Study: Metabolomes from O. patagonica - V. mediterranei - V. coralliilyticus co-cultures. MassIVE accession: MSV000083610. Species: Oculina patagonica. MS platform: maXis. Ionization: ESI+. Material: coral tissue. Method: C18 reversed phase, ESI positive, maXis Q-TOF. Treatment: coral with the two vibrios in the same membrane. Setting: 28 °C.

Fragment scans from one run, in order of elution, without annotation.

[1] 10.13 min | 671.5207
(152.042; 22) (163.149; 25) (193.083; 24) (195.065; 18) (232.145; 21) (245.027; 20) (315.197; 75) (321.247; 19) (668.538; 78) (669.544; 100)

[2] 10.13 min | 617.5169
(122.066; 9) (227.934; 10) (241.036; 10) (267.945; 9) (290.932; 9) (451.252; 26) (539.991; 28) (575.402; 9) (615.582; 12) (617.509; 100)

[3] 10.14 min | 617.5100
(178.081; 16) (332.261; 14) (376.335; 14) (451.266; 17) (475.985; 16) (477.362; 15) (495.991; 17) (539.984; 16) (615.563; 20) (617.504; 100)

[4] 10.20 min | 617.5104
(181.950; 8) (221.107; 8) (221.120; 11) (249.146; 12) (355.044; 8) (451.257; 14) (461.298; 8) (476.012; 8) (540.014; 18) (617.513; 100)

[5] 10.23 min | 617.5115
(107.095; 7) (128.072; 8) (167.147; 8) (177.998; 8) (193.152; 7) (289.948; 6) (443.121; 6) (540.012; 9) (615.574; 7) (617.511; 100)

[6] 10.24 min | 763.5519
(184.075; 71) (233.111; 43) (300.201; 16) (318.716; 16) (331.185; 14) (345.201; 100) (346.199; 18) (401.201; 15) (401.261; 54) (402.274; 25)

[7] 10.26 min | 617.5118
(109.063; 15) (190.900; 15) (268.993; 13) (415.972; 15) (449.210; 13) (539.994; 12) (540.041; 16) (578.216; 13) (579.020; 14) (617.514; 100)

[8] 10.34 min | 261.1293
(164.084; 51) (172.124; 55) (173.812; 20) (184.093; 100) (191.139; 46) (202.869; 46) (220.881; 46) (238.873; 84)

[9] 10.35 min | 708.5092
(495.273; 93) (496.275; 44) (551.328; 92) (552.335; 51) (553.341; 21) (607.392; 100) (608.399; 25) (609.392; 18) (663.446; 98) (664.461; 35)

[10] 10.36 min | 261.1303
(129.980; 12) (178.911; 8) (185.041; 15) (194.074; 6) (261.128; 100)

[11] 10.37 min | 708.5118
(439.202; 19) (495.265; 84) (496.268; 23) (551.327; 100) (552.331; 32) (607.391; 85) (608.397; 24) (609.395; 12) (663.455; 55) (664.462; 33)

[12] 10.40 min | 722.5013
(437.220; 7) (495.273; 20) (496.279; 6) (551.335; 26) (552.340; 5) (607.395; 6) (608.394; 11) (663.422; 6) (685.454; 100) (686.446; 6)

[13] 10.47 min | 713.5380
(132.983; 17) (217.122; 16) (317.173; 26) (335.255; 15) (345.195; 100) (346.202; 30) (349.281; 17) (401.257; 28) (401.290; 19) (531.005; 16)

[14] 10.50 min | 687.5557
(315.199; 14) (339.286; 100) (340.244; 13) (340.294; 29) (371.255; 57) (372.255; 18) (671.113; 13) (671.457; 12) (685.425; 67) (687.557; 21)

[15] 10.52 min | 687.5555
(215.131; 14) (233.100; 12) (339.285; 100) (340.294; 21) (371.261; 49) (521.956; 10) (685.430; 67) (685.519; 11) (685.550; 11) (687.557; 21)

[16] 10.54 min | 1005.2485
(172.994; 15) (305.014; 17) (341.991; 14) (375.072; 14) (564.943; 18) (634.971; 15) (895.126; 22) (987.130; 15) (1003.239; 100) (1005.260; 43)

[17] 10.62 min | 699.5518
(147.087; 19) (192.101; 17) (233.115; 38) (315.186; 17) (337.014; 16) (355.216; 100) (356.230; 24) (393.233; 44) (449.153; 16) (545.042; 17)

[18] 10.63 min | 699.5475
(226.946; 27) (232.144; 32) (233.117; 55) (313.166; 28) (315.195; 72) (355.234; 37) (383.250; 23) (384.259; 24) (393.234; 100) (401.269; 52)

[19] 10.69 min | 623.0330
(188.010; 18) (205.900; 19) (265.177; 18) (311.157; 19) (353.954; 27) (413.981; 39) (455.988; 32) (477.993; 27) (540.014; 100) (558.018; 28)

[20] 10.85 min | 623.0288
(370.968; 22) (393.973; 33) (455.988; 25) (477.970; 21) (478.002; 31) (540.017; 76) (558.029; 32) (620.383; 26) (621.410; 37) (623.029; 100)

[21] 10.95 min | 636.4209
(115.963; 19) (126.008; 23) (226.962; 18) (227.016; 15) (243.941; 14) (291.018; 17) (396.216; 15) (567.011; 15) (634.356; 15) (636.422; 100)

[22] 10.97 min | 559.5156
(120.990; 46) (158.966; 100) (173.076; 53) (177.008; 50) (212.176; 52) (269.994; 60) (288.093; 71) (423.215; 49) (423.258; 54) (501.375; 52)

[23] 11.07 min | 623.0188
(118.008; 44) (125.030; 44) (475.995; 60) (478.015; 67) (540.019; 100) (540.999; 40) (558.001; 84) (619.413; 44) (621.442; 43) (623.024; 83)

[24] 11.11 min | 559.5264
(190.974; 16) (194.991; 17) (294.981; 14) (326.948; 21) (328.989; 14) (423.234; 28) (450.983; 14) (515.284; 21) (536.415; 14) (559.519; 100)

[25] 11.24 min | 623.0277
(125.989; 37) (227.926; 31) (246.980; 21) (282.996; 22) (331.967; 21) (477.988; 46) (540.004; 100) (558.017; 62) (620.371; 24) (623.034; 55)

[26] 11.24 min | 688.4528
(107.009; 20) (154.985; 18) (334.964; 18) (406.195; 100) (407.204; 35) (535.000; 18) (685.516; 20) (685.953; 24) (686.047; 18) (688.456; 44)

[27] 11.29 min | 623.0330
(115.093; 32) (206.972; 27) (212.948; 26) (259.947; 28) (352.883; 29) (373.951; 27) (457.994; 41) (517.379; 27) (539.879; 31) (540.030; 100)

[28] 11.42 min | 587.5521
(107.969; 34) (205.035; 40) (273.135; 39) (315.045; 37) (368.971; 45) (451.059; 34) (451.253; 100) (489.948; 34) (516.779; 52) (565.371; 37)

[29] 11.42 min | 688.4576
(177.053; 25) (207.951; 18) (406.202; 100) (407.197; 17) (413.084; 19) (413.181; 19) (414.237; 18) (423.210; 19) (629.484; 20) (686.096; 17)

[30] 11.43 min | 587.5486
(130.988; 3) (144.981; 5) (211.047; 6) (231.057; 4) (233.070; 4) (352.168; 3) (451.250; 11) (527.007; 5) (538.244; 4) (587.557; 100)
